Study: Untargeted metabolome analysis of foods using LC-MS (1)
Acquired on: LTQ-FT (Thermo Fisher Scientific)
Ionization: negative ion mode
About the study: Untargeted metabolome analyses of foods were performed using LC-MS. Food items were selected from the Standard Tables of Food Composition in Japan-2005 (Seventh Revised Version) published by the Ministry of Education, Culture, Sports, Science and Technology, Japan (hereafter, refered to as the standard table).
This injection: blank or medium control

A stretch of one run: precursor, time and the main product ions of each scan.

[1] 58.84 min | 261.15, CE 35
(243.12 100)
(245.22 4)

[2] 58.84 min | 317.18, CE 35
(200.98 2)
(229.24 3)
(255.24 3)
(273.12 6)
(281.29 5)
(283.47 2)
(299.21 100)
(301.26 3)

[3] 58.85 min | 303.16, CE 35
(259.28 3)
(267.22 14)
(268.94 2)
(285.26 100)

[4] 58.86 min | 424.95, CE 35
(329.35 45)
(356.89 25)
(361.00 34)
(379.26 35)
(381.53 100)
(387.35 44)
(389.31 37)
(406.91 99)
(407.69 22)
(414.86 75)

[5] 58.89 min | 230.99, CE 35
(74.93 13)
(113.32 11)
(124.99 9)
(126.78 6)
(171.15 13)
(173.20 15)
(184.95 22)
(195.02 14)
(202.85 19)
(213.05 100)

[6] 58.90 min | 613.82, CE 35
(347.07 37)
(375.47 35)
(409.47 27)
(517.68 33)
(567.64 100)
(570.17 66)
(578.16 47)
(586.17 28)
(595.90 68)
(599.27 36)

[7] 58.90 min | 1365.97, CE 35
(1339.89 49)
(1346.24 100)

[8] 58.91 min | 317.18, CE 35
(167.06 3)
(200.85 5)
(212.96 2)
(255.10 5)
(273.07 8)
(281.10 10)
(283.21 2)
(289.26 3)
(299.30 100)
(301.26 3)

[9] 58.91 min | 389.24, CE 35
(301.24 10)
(326.99 19)
(329.17 15)
(331.21 27)
(341.95 10)
(343.34 19)
(346.00 11)
(367.39 11)
(371.23 100)
(372.17 13)

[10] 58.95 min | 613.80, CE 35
(427.17 26)
(529.16 23)
(539.46 21)
(550.23 40)
(554.17 41)
(567.18 72)
(568.28 28)
(569.99 23)
(595.98 100)
(605.64 21)

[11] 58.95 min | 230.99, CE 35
(92.89 17)
(141.01 7)
(149.28 6)
(155.28 6)
(159.01 21)
(171.25 6)
(187.00 16)
(195.25 20)
(213.13 100)
(215.21 6)

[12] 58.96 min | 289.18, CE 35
(245.12 4)
(271.28 100)
(273.40 3)
